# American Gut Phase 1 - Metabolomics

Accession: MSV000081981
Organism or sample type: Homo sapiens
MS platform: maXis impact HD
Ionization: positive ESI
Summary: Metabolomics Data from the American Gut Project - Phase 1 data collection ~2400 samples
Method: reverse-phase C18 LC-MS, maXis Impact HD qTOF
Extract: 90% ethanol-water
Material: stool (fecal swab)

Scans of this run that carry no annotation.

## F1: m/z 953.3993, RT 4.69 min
M/Z | Abund %
--- | ---
89.066 | 8
227.172 | 9
242.199 | 9
317.114 | 8
385.087 | 10
386.097 | 10
390.997 | 8
454.167 | 7
477.074 | 9
551.313 | 8
837.207 | 9
871.563 | 7
932.411 | 9
949.441 | 16
949.552 | 9
949.843 | 7
951.647 | 9
953.394 | 100

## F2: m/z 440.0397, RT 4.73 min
M/Z | Abund %
--- | ---
101.060 | 27
109.062 | 26
119.088 | 31
129.088 | 26
131.089 | 33
171.115 | 33
173.036 | 32
177.128 | 38
227.164 | 26
319.153 | 33
320.154 | 29
349.297 | 44
379.172 | 100
390.144 | 29
411.212 | 27
412.052 | 34
438.225 | 34
438.243 | 41

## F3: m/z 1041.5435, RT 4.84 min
M/Z | Abund %
--- | ---
116.072 | 12
164.927 | 10
215.079 | 13
255.111 | 11
257.144 | 10
258.129 | 11
267.103 | 9
293.009 | 14
299.140 | 30
327.150 | 11
510.204 | 9
529.250 | 10
585.264 | 9
633.255 | 100
634.260 | 49
713.141 | 9
1028.098 | 10
1039.981 | 9

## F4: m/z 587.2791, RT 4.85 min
M/Z | Abund %
--- | ---
89.059 | 21
113.057 | 15
133.085 | 14
177.119 | 12
253.138 | 26
256.126 | 19
297.123 | 26
299.140 | 100
300.140 | 25
345.737 | 11
349.197 | 15
439.019 | 12
449.294 | 14
466.235 | 13
477.228 | 12
584.257 | 21
585.175 | 13
585.266 | 41

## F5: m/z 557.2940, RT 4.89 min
M/Z | Abund %
--- | ---
81.065 | 5
139.111 | 5
192.149 | 6
197.131 | 5
219.123 | 5
221.142 | 5
233.175 | 8
254.962 | 5
255.153 | 9
319.233 | 5
323.139 | 6
357.286 | 6
364.160 | 6
397.239 | 7
485.249 | 5
540.175 | 6
555.249 | 9
557.296 | 100

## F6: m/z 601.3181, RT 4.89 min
M/Z | Abund %
--- | ---
89.058 | 11
123.117 | 8
124.080 | 7
138.094 | 7
142.945 | 7
177.024 | 7
209.112 | 9
259.062 | 7
287.137 | 16
299.143 | 7
301.154 | 7
315.141 | 7
382.257 | 8
495.306 | 8
539.246 | 8
587.320 | 10
599.270 | 10
601.317 | 100

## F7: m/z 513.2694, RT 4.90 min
M/Z | Abund %
--- | ---
119.008 | 7
124.077 | 7
133.084 | 7
145.046 | 8
175.118 | 13
253.198 | 9
261.124 | 8
277.093 | 9
307.240 | 8
315.937 | 8
344.175 | 9
358.207 | 9
362.301 | 9
405.717 | 8
409.036 | 9
463.288 | 11
511.237 | 10
513.268 | 100

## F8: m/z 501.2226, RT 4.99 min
M/Z | Abund %
--- | ---
132.102 | 11
142.937 | 100
144.936 | 18
158.995 | 11
171.113 | 11
187.151 | 11
201.170 | 10
203.104 | 9
232.124 | 10
248.163 | 9
424.288 | 12
426.861 | 13
432.315 | 12
439.171 | 9
442.050 | 9
486.287 | 15
498.194 | 11
499.408 | 12

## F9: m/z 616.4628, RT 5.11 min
M/Z | Abund %
--- | ---
166.956 | 48
212.911 | 46
228.910 | 55
243.936 | 67
244.925 | 57
245.934 | 100
247.934 | 73
248.920 | 72
254.926 | 48
267.943 | 98
288.934 | 84
289.938 | 62
290.931 | 47
311.950 | 50
351.961 | 80
540.008 | 61
558.024 | 67
616.467 | 58

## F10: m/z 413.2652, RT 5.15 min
M/Z | Abund %
--- | ---
86.095 | 9
97.990 | 6
135.084 | 7
138.132 | 9
161.085 | 8
223.153 | 6
227.180 | 8
243.099 | 8
245.054 | 7
288.147 | 9
323.232 | 6
343.139 | 6
351.179 | 6
401.753 | 8
411.189 | 10
411.255 | 17
411.305 | 6
413.266 | 100

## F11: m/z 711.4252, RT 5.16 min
M/Z | Abund %
--- | ---
144.084 | 6
149.134 | 6
177.000 | 5
199.123 | 6
335.006 | 7
337.271 | 5
374.279 | 11
376.668 | 6
391.283 | 6
393.300 | 6
410.315 | 7
413.266 | 100
414.269 | 17
415.272 | 12
431.992 | 6
673.075 | 9
708.423 | 9
709.440 | 14

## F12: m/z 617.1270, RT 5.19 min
M/Z | Abund %
--- | ---
227.925 | 52
243.941 | 42
245.936 | 66
247.933 | 78
248.920 | 38
267.939 | 57
269.936 | 54
287.943 | 40
289.944 | 37
331.954 | 36
373.958 | 35
393.973 | 71
413.977 | 65
475.996 | 98
477.988 | 71
540.005 | 100
558.014 | 74
617.133 | 52
